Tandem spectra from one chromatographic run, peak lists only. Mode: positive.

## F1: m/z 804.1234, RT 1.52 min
183.0987 1000
184.1070 104
644.0227 125

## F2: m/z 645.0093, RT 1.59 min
149.0597 1000
287.0557 466
300.9516 552
337.1072 621
407.0397 414
411.1281 500
430.0370 586
475.5173 552
524.7762 655
548.9946 448

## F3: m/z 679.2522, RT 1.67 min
337.1104 455
338.1027 86
345.1475 59
365.1352 1000
366.1385 198
367.1392 80
409.3498 71
544.9056 53
551.1161 73
566.2607 65

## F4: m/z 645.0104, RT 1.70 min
218.9986 248
310.1264 238
334.1005 545
337.1118 406
413.1083 257
445.5052 287
456.9684 277
518.5291 337
643.1553 248
645.0139 1000

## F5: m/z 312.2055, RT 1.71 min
104.0670 67
149.0563 1000
149.0994 67
184.1201 99
217.1086 69
277.0819 67
282.9887 77
292.1231 74
310.1393 92
312.2033 421

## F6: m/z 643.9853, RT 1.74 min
236.0733 574
311.1152 766
337.1072 788
356.0029 808
369.0212 830
465.0166 617
509.9381 1000
528.6321 574
562.9351 681
641.5374 936

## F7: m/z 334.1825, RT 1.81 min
105.0301 81
149.0587 1000
150.0615 214
165.9911 42
175.0872 102
195.0373 43
221.0982 115
332.1210 104

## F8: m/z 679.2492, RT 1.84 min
143.0712 104
337.1044 625
337.1478 136
338.1068 112
365.1353 1000
366.1418 396
480.5163 83
516.6554 88
608.3172 80
631.0699 86

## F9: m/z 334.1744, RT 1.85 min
105.0433 46
111.0428 46
132.0979 57
149.0587 1000
150.0623 236
173.0919 98
175.0879 69
181.0953 47
221.0868 127
334.1715 75

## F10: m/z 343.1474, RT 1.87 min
86.0915 81
105.0310 307
113.1319 95
146.0254 78
163.0747 1000
164.0740 120
181.0513 87
207.0632 98
305.0847 101
341.2029 89

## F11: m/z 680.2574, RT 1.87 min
203.0915 88
279.1433 49
337.1044 458
338.1163 68
365.1349 1000
366.1392 113
370.1517 54
548.5984 48
582.4832 49
644.1468 56

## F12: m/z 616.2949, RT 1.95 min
303.1259 125
331.9543 181
337.1008 394
393.9756 125
413.9750 143
475.9923 134
477.9872 146
540.0056 359
573.3042 160
616.2930 1000

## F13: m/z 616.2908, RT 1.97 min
309.9479 263
331.9491 306
351.9633 463
393.9789 294
455.9951 388
540.0098 1000
558.0134 581
572.3042 512
613.2488 344
614.2650 369

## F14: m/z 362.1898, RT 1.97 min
131.0378 257
156.0729 340
163.0770 1000
181.0925 236
203.0979 271
259.1108 271
339.1696 243
343.1429 264
351.0689 257
353.1838 389

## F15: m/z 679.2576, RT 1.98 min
183.0882 103
270.1087 63
279.1437 102
315.0955 64
337.1064 652
338.1085 181
365.1346 1000
366.1427 398
367.1478 76
491.0629 68

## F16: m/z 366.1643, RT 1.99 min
114.0518 102
142.0466 469
170.0418 182
243.0992 113
287.1234 89
319.1317 95
320.1592 87
364.1473 98
364.2234 100
366.1677 1000

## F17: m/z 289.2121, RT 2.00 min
116.0796 109
141.0292 91
170.0486 94
173.0797 97
187.1418 100
193.0504 94
205.1538 195
233.1530 94
272.1013 91
289.2123 1000

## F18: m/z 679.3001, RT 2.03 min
143.0685 243
173.0792 65
185.0842 59
203.0880 364
221.0993 59
337.1057 785
338.1081 158
365.0809 93
365.1359 1000
366.1415 257

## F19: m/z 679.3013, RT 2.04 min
143.0667 441
163.0631 86
185.0791 72
203.0942 125
221.1084 83
279.1448 104
337.1075 455
337.1486 84
365.1357 1000
366.1404 267

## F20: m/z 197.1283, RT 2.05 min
105.0304 79
130.0820 173
134.0942 528
136.0362 86
149.0814 86
155.0766 102
157.0795 122
161.0542 79
174.9718 137
197.1288 1000

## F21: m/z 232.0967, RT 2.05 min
91.0493 40
128.9466 34
136.0728 87
163.0644 33
166.1070 41
183.9124 40
188.0748 87
194.0164 45
209.0633 41
232.0972 1000

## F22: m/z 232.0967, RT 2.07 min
85.0649 52
96.0370 69
126.0262 42
129.1344 45
173.0946 60
174.0876 42
185.0788 54
191.9222 63
221.1245 60
232.0967 1000

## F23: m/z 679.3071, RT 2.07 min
113.0582 64
143.0687 372
203.0930 252
221.1016 255
279.1412 84
337.1071 356
338.1023 74
339.1030 87
365.1383 1000
366.1368 368

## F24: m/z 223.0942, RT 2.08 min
81.0271 43
124.0481 45
148.0700 50
172.9608 38
179.0584 43
201.0401 40
203.0450 39
203.0903 45
212.0846 40
223.0948 1000

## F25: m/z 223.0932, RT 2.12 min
136.9308 70
143.0823 82
166.1211 167
176.9910 72
203.1158 77
205.1087 80
206.1168 70
209.0971 82
215.1078 70
223.0952 1000

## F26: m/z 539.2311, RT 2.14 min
309.0912 72
337.1053 821
338.1089 180
449.1714 71
453.2357 77
509.2216 68
536.2223 71
536.2551 76
537.2046 148
539.2333 1000

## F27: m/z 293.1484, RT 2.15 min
81.0311 87
116.0709 113
167.0990 222
179.0906 84
205.0505 127
224.1309 87
248.0922 132
278.1331 100
291.0895 92
293.1527 1000

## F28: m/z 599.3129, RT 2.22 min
181.0495 85
229.1307 109
283.1530 105
337.0982 91
359.0664 75
387.1563 83
596.2908 77
597.2336 147
597.2780 435
599.3153 1000

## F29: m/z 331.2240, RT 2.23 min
116.0693 70
149.0249 50
149.0581 1000
150.0625 137
185.0725 42
186.1468 187
314.0987 68
329.1205 91
329.1653 67
331.2279 236

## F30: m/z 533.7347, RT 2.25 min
136.0739 305
181.1329 1000
284.1636 979
325.0711 261
341.0628 430
381.1284 258
480.1939 288
531.2522 315
532.1971 471
533.7290 668

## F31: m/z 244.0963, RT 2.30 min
86.0907 690
96.0398 132
103.0524 97
132.0995 72
143.1021 153
167.1058 70
197.1370 91
198.1297 70
228.0733 64
244.0973 1000

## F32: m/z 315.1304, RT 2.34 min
105.0301 88
149.0304 46
149.0582 1000
150.0597 119
313.1508 58

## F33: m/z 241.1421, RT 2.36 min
135.0665 110
159.0008 117
197.1350 117
221.0192 135
221.0372 121
224.1079 128
231.0799 131
232.0873 107
233.0804 117
241.1396 1000

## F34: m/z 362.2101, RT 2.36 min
163.0745 396
164.0851 168
180.9833 275
219.1508 201
247.0462 212
258.0540 154
360.1201 205
360.1542 194
360.1917 220
362.2081 1000

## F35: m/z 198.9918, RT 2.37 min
85.0248 1000
90.9912 77
105.0086 89
118.9858 111
121.0018 166
127.0318 71
129.0071 94
152.9844 59
158.0026 51
198.9923 173

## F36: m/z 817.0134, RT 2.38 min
221.0194 44
238.9838 44
415.9927 43
416.9954 81
417.9927 84
419.0046 1000
420.0074 137
421.0012 831
422.0056 116
422.9998 188

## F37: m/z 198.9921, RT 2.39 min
76.9772 105
85.0255 1000
90.9900 292
105.0076 103
121.0011 407
134.0108 81
134.0984 91
145.0095 62
152.9855 144
198.9914 242

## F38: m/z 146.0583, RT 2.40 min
118.0691 81
128.0431 63
146.0573 1000

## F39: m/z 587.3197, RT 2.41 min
156.0082 74
213.1227 1000
214.1243 114
219.1510 83
271.0316 339
273.0349 73
323.1752 92
375.2044 178
585.2733 88
587.3218 450

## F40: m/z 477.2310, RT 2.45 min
238.0738 44
241.0917 44
247.1394 44
343.1451 55
425.1248 51
461.2989 97
474.1641 78
475.1714 49
475.2241 54
477.2334 1000

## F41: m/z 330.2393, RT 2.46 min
149.0584 1000
150.0594 80
171.1480 315
190.1212 91
199.1431 196
201.1249 94
227.1317 83
312.1400 103
328.1156 144
328.1549 85

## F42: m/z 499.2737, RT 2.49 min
133.0824 155
155.0720 146
175.0926 117
239.1494 119
261.1313 119
366.1236 117
463.1363 129
496.2352 210
497.1933 184
499.2732 1000

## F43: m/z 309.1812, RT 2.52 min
203.0721 82
207.0723 106
239.1673 89
251.1011 82
267.0608 104
289.0982 95
293.1533 151
307.1304 104
307.1661 164
309.1822 1000

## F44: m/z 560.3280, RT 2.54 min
89.0568 73
133.0832 157
155.0688 103
177.1114 111
221.1404 74
261.1356 89
337.1067 318
543.2996 1000
544.3048 258
560.3258 594

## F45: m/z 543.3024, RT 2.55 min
89.0564 161
133.0828 311
177.1130 302
301.1411 164
305.1610 159
337.1064 259
524.1489 119
541.1955 199
541.2781 252
543.3011 1000

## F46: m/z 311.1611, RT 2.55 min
169.0928 142
209.1231 83
211.1435 74
231.1126 73
252.7803 79
268.1773 83
308.0608 78
309.1302 74
309.1862 74
311.1566 1000

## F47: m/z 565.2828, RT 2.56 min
133.0811 23
167.1144 22
213.1223 31
313.1664 29
337.1060 132
399.1995 23
484.6623 22
545.1740 23
563.2164 38
565.2833 1000

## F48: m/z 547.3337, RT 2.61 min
87.0412 117
89.0559 571
133.0838 1000
175.0963 81
177.1121 609
221.1368 186
265.1624 133
309.1891 79
337.1085 109
547.3366 853

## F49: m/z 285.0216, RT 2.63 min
108.0433 100
130.0138 62
156.0105 1000
157.0110 103
283.1511 53
285.0234 653

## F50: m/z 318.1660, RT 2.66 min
86.0947 56
149.0549 89
150.0661 33
180.0986 59
231.0737 36
244.0993 35
252.1184 40
303.1725 60
316.1602 57
318.1651 1000

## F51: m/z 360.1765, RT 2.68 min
125.0766 36
163.0759 123
234.0963 34
255.1486 34
341.1270 48
344.1396 34
358.1530 39
358.1872 98
358.2336 62
360.1772 1000

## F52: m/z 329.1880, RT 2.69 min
89.0557 944
131.0715 245
133.0845 329
144.0740 847
149.0585 1000
166.0875 504
177.1095 667
180.1032 282
221.1348 287
285.1595 222

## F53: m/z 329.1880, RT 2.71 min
89.0570 128
133.0853 251
149.0577 1000
165.0499 120
177.1090 222
184.0409 214
188.1092 157
209.1131 141
327.1436 159
327.1745 191

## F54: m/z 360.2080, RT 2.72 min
87.0372 301
89.0564 1000
133.0836 806
144.0763 591
163.0747 875
166.0893 452
188.1056 369
210.1128 384
261.1355 333
262.1298 301

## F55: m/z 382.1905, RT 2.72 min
99.0405 39
124.0745 25
166.0894 30
196.0974 35
252.1220 37
317.0969 24
350.0544 25
380.1561 33
380.1839 45
382.1895 1000

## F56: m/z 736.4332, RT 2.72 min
133.0810 250
177.1073 189
199.0973 109
675.3708 107
719.4036 420
720.1787 118
720.4167 385
733.2964 141
734.3228 132
736.4316 1000

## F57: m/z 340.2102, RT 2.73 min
80.0516 237
89.0564 1000
102.0652 156
124.0780 222
133.0834 907
146.0946 294
155.0988 275
163.0752 174
177.1107 352
338.1102 662

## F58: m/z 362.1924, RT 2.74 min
89.0554 44
122.0760 15
133.0835 23
163.0723 58
177.1118 42
332.0976 17
338.1783 16
359.6866 25
360.1803 59
362.1923 1000

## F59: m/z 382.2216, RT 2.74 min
87.0396 209
89.0565 1000
133.0861 493
177.1099 201
180.1034 291
188.0965 183
197.1105 310
241.1356 208
261.1324 206
305.1646 157

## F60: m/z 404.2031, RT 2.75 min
89.0566 69
129.0494 19
133.0836 27
180.1026 19
208.1031 24
393.2043 40
401.6904 62
402.1641 21
402.1994 24
404.2024 1000

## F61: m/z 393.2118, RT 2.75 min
89.0564 234
129.0492 159
133.0865 207
177.1133 157
186.0578 1000
274.1367 180
347.1681 244
349.1868 277
391.2053 253
393.2147 310

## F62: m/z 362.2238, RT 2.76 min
80.0490 171
89.0566 647
102.0637 170
124.0770 192
133.0836 1000
146.0934 170
155.0977 272
163.0733 104
177.1104 517
221.1324 79

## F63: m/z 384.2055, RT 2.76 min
89.0558 43
133.0778 22
144.0790 44
166.0872 21
177.1125 34
188.1020 28
210.1169 45
381.7015 51
382.1879 27
384.2056 1000

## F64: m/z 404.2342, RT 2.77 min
89.0563 902
131.0703 192
133.0835 1000
166.0898 321
175.0954 165
177.1108 205
185.1093 178
219.1225 290
263.1499 254
287.1513 137

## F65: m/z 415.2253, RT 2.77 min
87.0415 396
89.0565 1000
133.0837 625
177.1136 361
186.0853 383
208.0998 361
230.1126 330
288.1261 357
413.1789 489
415.2207 771

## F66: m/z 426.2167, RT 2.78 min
89.0565 35
133.0860 36
180.1043 23
218.0764 20
410.1926 19
415.2242 30
423.1981 26
424.1522 22
424.2194 20
426.2156 1000

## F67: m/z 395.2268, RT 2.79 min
89.0560 1000
133.0841 960
144.0760 523
166.0890 461
177.1106 461
188.1019 333
199.1222 156
210.1181 243
221.1365 292
232.1290 220

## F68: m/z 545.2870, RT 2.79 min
89.0566 60
133.0838 125
177.1097 54
337.1042 51
534.2917 65
534.7994 84
542.2765 220
542.7827 133
543.2831 71
545.2865 1000

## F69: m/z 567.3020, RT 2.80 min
89.0566 58
133.0835 91
177.1112 45
556.3071 124
556.8088 88
557.3108 31
564.2902 250
564.7913 139
565.2941 93
567.2988 1000

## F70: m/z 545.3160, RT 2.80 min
89.0560 753
133.0819 1000
177.1113 359
239.1527 394
327.2020 238
337.1083 234
375.2018 236
534.3024 227
542.2781 659
542.7798 404

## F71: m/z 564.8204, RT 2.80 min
89.0557 288
133.0841 603
177.1092 233
305.1596 205
337.1022 158
349.1828 160
393.2135 254
545.3113 163
556.3081 1000
556.8118 708

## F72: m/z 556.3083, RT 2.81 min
89.0575 899
133.0838 791
261.1299 494
287.1506 329
365.1332 337
393.2103 508
437.2344 375
481.2695 389
545.3152 439
556.3063 1000

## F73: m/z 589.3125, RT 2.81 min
89.0570 107
133.0837 181
177.1111 71
292.1000 47
578.3166 122
578.8210 108
586.3008 234
586.8023 108
587.3088 89
589.3132 1000

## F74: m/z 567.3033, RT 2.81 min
89.0561 107
133.0831 161
177.1128 61
393.2102 38
556.3058 108
556.8099 104
564.2899 206
564.7903 125
565.2863 45
567.2991 1000

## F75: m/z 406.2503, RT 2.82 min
80.0512 275
89.0557 996
102.0633 563
124.0779 509
133.0844 955
146.0924 324
177.1139 1000
199.1259 193
221.1423 322
404.2414 207

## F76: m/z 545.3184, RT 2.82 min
89.0562 1000
133.0845 927
177.1105 448
243.1235 200
283.1761 218
331.1793 173
337.1109 163
415.2565 208
542.2792 215
542.7842 270

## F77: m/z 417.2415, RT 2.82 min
89.0562 906
133.0842 1000
144.0755 571
166.0888 809
177.1113 650
188.1012 712
199.1265 209
210.1136 339
221.1342 214
400.1275 173

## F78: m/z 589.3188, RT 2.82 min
89.0553 35
133.0831 65
177.1113 33
437.2364 29
578.3201 91
578.8215 67
586.3052 223
586.8028 174
587.3126 49
589.3118 1000

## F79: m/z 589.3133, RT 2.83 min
89.0548 44
133.0826 73
177.1117 35
578.3215 128
578.8226 108
579.3248 34
586.3052 231
586.8061 131
587.3112 81
589.3120 1000

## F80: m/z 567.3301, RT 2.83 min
89.0559 990
133.0843 1000
177.1103 582
195.1227 200
239.1486 204
283.1768 180
327.1968 171
564.2918 462
564.7894 293
565.2943 161

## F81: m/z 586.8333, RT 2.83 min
89.0564 576
133.0855 691
177.1123 246
239.1491 215
243.1221 192
305.1596 226
349.1843 217
393.2072 264
578.3204 1000
578.8221 545

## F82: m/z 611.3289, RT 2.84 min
89.0560 93
133.0843 93
177.1124 48
600.3359 98
600.8358 59
601.3400 39
608.3187 231
608.8195 119
609.3245 110
611.3256 1000

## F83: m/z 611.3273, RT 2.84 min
89.0563 47
133.0838 77
177.1112 41
600.3350 137
600.8376 91
601.3351 49
608.3161 234
608.8190 150
609.3227 78
611.3253 1000

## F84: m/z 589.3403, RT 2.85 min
89.0557 744
133.0838 1000
177.1117 533
239.1478 204
243.1260 197
283.1765 182
578.3235 339
586.3031 665
586.8081 430
587.3075 259

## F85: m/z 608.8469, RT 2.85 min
89.0551 464
133.0844 880
177.1140 360
349.1859 243
393.2083 217
437.2374 236
481.2655 252
597.8568 270
600.3331 1000
600.8336 680

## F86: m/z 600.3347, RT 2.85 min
89.0558 709
133.0844 1000
177.1117 291
305.1624 389
375.1959 248
393.2083 352
437.2371 400
481.2625 311
598.3528 229
600.3292 989

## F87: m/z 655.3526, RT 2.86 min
133.0839 173
337.1049 103
338.1080 162
644.3576 86
644.8707 84
652.3404 162
652.8478 139
653.3445 79
653.3751 69
655.3511 1000

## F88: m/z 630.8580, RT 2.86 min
89.0558 377
133.0840 663
177.1113 197
305.1573 132
437.2356 186
481.2616 200
611.3662 118
622.3478 1000
622.8462 636
623.3560 269

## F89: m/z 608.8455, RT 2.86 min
89.0560 339
133.0838 1000
177.1100 287
199.0986 130
221.1365 151
239.1512 138
287.1509 196
481.2606 123
600.3302 288
600.8340 195

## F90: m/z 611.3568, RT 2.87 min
89.0557 713
133.0840 1000
177.1127 380
287.1509 127
327.2071 126
371.2283 152
600.3412 218
608.3168 412
608.8146 144
609.3234 220

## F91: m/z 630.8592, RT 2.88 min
89.0559 676
133.0837 1000
134.0872 206
177.1100 436
221.1355 202
331.1763 197
481.2720 208
622.3439 757
622.8503 491
623.3474 264

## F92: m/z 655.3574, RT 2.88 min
89.0560 63
133.0842 89
177.1113 60
337.1039 46
644.3610 104
644.8605 79
652.3419 201
652.8461 193
653.3508 82
655.3519 1000

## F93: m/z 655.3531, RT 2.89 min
89.0560 73
133.0839 93
177.1114 56
337.1057 47
644.3613 163
644.8626 81
652.3428 206
652.8460 155
653.3660 65
655.3510 1000

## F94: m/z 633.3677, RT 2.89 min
89.0558 594
133.0845 1000
177.1109 715
239.1474 263
343.1653 305
622.3468 407
622.8539 240
623.3560 228
630.3273 620
630.8286 599

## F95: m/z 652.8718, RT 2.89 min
89.0563 276
133.0842 381
177.1091 158
337.1057 1000
338.1100 197
393.2087 113
437.2358 104
644.3583 401
644.8609 268
645.3713 104

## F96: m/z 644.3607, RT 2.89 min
89.0560 1000
133.0830 961
177.1111 457
261.1335 393
305.1625 411
349.1812 500
393.2112 354
525.2877 336
633.3677 498
644.3647 813

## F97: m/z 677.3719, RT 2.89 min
89.0551 49
133.0845 104
365.1368 60
666.3707 91
666.8720 84
667.3812 42
674.3521 209
674.8616 167
675.3635 64
677.3644 1000

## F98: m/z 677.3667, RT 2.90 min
89.0560 53
133.0840 94
365.1357 39
666.3749 128
666.8726 105
667.3774 43
674.3563 210
674.8624 116
675.3670 67
677.3645 1000

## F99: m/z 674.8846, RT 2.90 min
89.0561 335
133.0837 569
177.1106 331
303.1729 144
393.2093 157
481.2650 225
663.8964 176
666.3721 1000
666.8706 502
667.3693 194

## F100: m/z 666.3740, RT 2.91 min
87.0413 160
89.0566 325
133.0835 1000
177.1103 349
349.1845 220
393.2126 182
437.2355 205
481.2583 311
663.8935 179
666.3730 670

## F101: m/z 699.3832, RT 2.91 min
89.0561 85
133.0835 123
177.1109 47
688.3887 108
688.8892 55
689.3850 53
696.3693 188
696.8774 183
697.3736 118
699.3768 1000

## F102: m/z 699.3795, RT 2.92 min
89.0560 53
133.0833 66
688.3873 144
688.8879 105
689.3895 44
696.3666 166
696.8804 149
697.3775 71
697.3964 67
699.3768 1000

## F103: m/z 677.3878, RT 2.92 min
89.0556 482
133.0843 1000
177.1104 366
365.1365 201
437.2389 170
666.3784 353
666.8762 177
674.3593 393
674.8612 388
675.3679 340

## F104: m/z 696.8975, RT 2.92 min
89.0558 482
133.0826 1000
177.1134 358
305.1591 192
437.2379 232
481.2630 197
525.2871 212
688.3836 735
688.8917 320
689.3839 219

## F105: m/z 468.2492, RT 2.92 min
89.0567 41
133.0863 81
343.1675 119
344.1729 877
345.1756 199
346.1794 49
466.2881 82
468.2497 1000

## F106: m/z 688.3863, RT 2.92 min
89.0559 801
133.0836 743
177.1078 403
305.1533 331
393.2101 324
437.2366 269
481.2624 396
677.3906 285
685.9073 341
688.3800 1000

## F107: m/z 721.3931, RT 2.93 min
89.0562 47
133.0834 73
177.1103 34
710.3960 82
710.9008 76
711.4028 30
718.3819 192
718.8859 151
719.3907 111
721.3889 1000

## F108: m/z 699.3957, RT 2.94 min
89.0562 671
133.0838 1000
177.1114 438
206.1134 152
243.1200 231
688.3782 348
688.8928 293
696.3660 766
696.8705 645
697.3755 458

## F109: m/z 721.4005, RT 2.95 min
89.0557 568
133.0829 1000
177.1123 442
349.1855 140
371.2268 166
710.3910 188
710.8925 241
718.3804 618
718.8842 470
719.4072 329

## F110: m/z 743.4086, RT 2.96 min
89.0546 103
133.0839 219
177.1124 117
732.4144 125
732.9173 103
733.4280 69
740.3973 150
740.9052 184
741.4291 129
743.4045 1000

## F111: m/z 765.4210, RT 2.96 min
89.0564 79
133.0849 73
177.1147 47
437.2382 48
754.4303 88
754.9308 78
762.4067 138
762.9152 187
763.4385 144
765.4163 1000

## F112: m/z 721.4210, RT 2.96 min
89.0559 559
133.0846 1000
177.1106 388
180.0983 349
463.2517 375
472.2078 322
710.3984 552
718.3850 552
718.8884 759
719.3946 394

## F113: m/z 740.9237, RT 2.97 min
89.0554 737
133.0831 1000
177.1141 402
221.1406 300
305.1579 217
437.2406 257
481.2704 231
507.2974 249
729.9468 303
732.4083 442

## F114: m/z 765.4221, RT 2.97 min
89.0563 40
133.0834 131
177.1096 101
221.1388 52
754.4274 173
754.9310 124
762.3998 152
762.9279 232
763.4330 177
765.4154 1000

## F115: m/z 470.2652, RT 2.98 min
180.1011 35
302.1519 38
345.1821 188
346.1288 159
346.1821 83
347.1341 61
368.1726 37
468.1840 50
468.3061 298
470.2647 1000

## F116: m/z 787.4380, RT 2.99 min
89.0587 193
133.0849 119
177.1111 145
776.4429 98
776.9260 106
777.4431 120
784.4183 167
784.9493 202
785.4276 140
787.4285 1000

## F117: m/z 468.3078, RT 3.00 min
180.1022 93
303.1741 108
346.1212 52
347.1641 104
422.2967 53
424.3204 35
449.1740 30
466.1865 38
466.2794 36
468.3079 1000

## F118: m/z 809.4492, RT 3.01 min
133.0854 192
180.1029 121
494.2332 234
681.7359 94
730.0524 95
806.4385 194
806.9417 118
807.3091 120
807.4439 208
809.4464 1000

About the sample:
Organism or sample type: Homo sapiens
MS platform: maXis
This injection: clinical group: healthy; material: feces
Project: DrugMetabolism
Tags: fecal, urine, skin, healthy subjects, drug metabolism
